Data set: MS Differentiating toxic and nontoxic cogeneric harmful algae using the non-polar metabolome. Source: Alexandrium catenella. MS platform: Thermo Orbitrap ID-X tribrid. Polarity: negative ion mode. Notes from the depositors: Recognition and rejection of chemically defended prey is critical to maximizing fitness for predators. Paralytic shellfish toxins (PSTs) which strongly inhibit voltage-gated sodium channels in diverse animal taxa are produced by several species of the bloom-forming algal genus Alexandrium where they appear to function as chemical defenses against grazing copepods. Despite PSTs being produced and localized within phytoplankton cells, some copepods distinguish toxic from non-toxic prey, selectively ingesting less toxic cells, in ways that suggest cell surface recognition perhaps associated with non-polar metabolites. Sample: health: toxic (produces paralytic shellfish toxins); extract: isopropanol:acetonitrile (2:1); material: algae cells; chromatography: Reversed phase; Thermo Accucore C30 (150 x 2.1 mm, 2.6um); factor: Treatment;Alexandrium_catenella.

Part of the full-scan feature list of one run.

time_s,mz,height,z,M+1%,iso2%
167,955.543,1.4e5,-,-,-
167,924.451,8.4e4,-,-,-
168,839.458,2.6e5,1,82,-
168,1069.536,2.2e5,-,-,-
168,698.521,1.9e5,-,-,-
168,1627.055,1.4e5,1,125,-
168,662.464,8.4e4,-,-,-
168,765.447,2.2e5,-,-,-
168,1000.673,2.1e5,-,-,-
168,1645.918,1.5e5,-,-,-
168,859.577,1.5e5,-,-,-
168,405.016,1.4e5,-,-,-
168,683.474,1.3e5,-,-,-
168,851.564,9.5e4,-,-,-
169,541.412,2.6e5,1,35,-
169,869.564,2.6e5,-,-,-
169,923.447,2.0e5,-,-,-
169,642.458,1.4e5,-,-,-
169,800.533,1.3e5,-,-,-
169,878.591,1.2e5,-,-,-
169,924.587,8.6e4,-,-,-
170,744.527,2.9e5,-,-,-
170,715.418,2.5e5,-,-,-
170,291.008,8.1e4,-,-,-
170,904.580,2.1e5,-,-,-
170,645.422,1.9e5,-,-,-
170,641.417,1.2e5,-,-,-
171,1072.555,4.8e5,-,-,-
171,801.480,3.7e5,1,62,-
171,634.472,2.3e5,-,-,-
171,1822.119,1.7e5,1,94,-
171,1269.768,1.6e5,1,77,-
171,594.456,2.7e5,-,-,-
172,1161.590,2.7e5,1,87,-
172,830.470,2.4e5,-,-,-
172,1726.038,2.2e5,1,151,75
173,173.435,4.3e5,-,-,-
173,1225.960,4.3e5,1,89,51
173,911.499,3.9e5,1,61,-
173,861.483,2.3e5,1,55,-
173,459.327,2.2e5,-,-,-
173,586.383,2.1e5,-,-,-
173,594.550,2.0e5,-,-,-
173,723.436,1.6e5,-,-,-
173,1012.673,1.1e5,-,-,-
173,994.577,1.1e5,-,-,-
173,731.474,9.8e4,-,-,-
173,1272.867,2.7e5,1,89,-
173,732.527,1.8e5,-,-,-
173,505.333,1.7e5,-,-,-
173,156.066,1.0e5,-,-,-
173,1554.026,9.9e4,-,-,-
174,1015.563,3.6e5,1,65,-
174,580.339,3.6e5,1,44,-
174,1248.905,3.6e5,1,52,-
174,841.511,3.0e5,1,74,-
174,1117.542,2.7e5,1,97,33
174,958.550,2.2e5,-,-,-
174,1037.240,1.7e5,-,-,-
174,831.473,1.3e5,-,-,-
174,910.663,1.1e5,-,-,-
174,806.451,9.6e4,-,-,-
174,367.264,8.5e4,-,-,-
174,703.456,4.5e5,1,50,45
174,655.388,3.2e5,1,29,-
174,443.248,2.9e5,-,-,-
174,462.359,2.1e5,-,-,-
174,1073.559,1.9e5,-,-,-
174,1529.933,1.1e5,1,140,-
175,637.385,4.4e5,1,34,-
175,1720.019,3.6e5,1,88,55
175,868.513,2.6e5,1,39,-
175,658.433,2.1e5,1,46,-
175,195.811,1.8e5,-,-,-
175,906.596,1.8e5,-,-,-
175,950.601,1.8e5,-,-,-
175,231.932,1.4e5,-,-,-
175,739.479,1.4e5,-,-,-
175,239.060,1.3e5,-,-,-
175,1765.951,8.8e4,-,-,-
175,765.453,8.2e4,-,-,-
175,172.830,7.8e4,-,-,-
176,639.447,2.0e5,-,-,-
176,927.533,1.7e5,1,60,-
176,924.642,1.7e5,1,46,-
176,197.808,1.4e5,-,-,-
176,1352.907,1.1e5,-,-,-
176,679.396,8.0e4,-,-,-
176,616.461,4.5e5,1,37,-
176,811.488,3.3e5,-,-,-
176,711.422,1.4e5,-,-,-
176,487.395,1.1e5,-,-,-
176,723.484,1.0e5,-,-,-
176,787.467,9.1e4,-,-,-
176,851.513,8.9e4,-,-,-
176,832.558,8.2e4,-,-,-
177,625.385,4.2e5,1,39,-
177,829.439,2.5e5,1,34,-
177,999.536,1.8e5,1,51,-
177,678.495,1.3e5,1,43,-
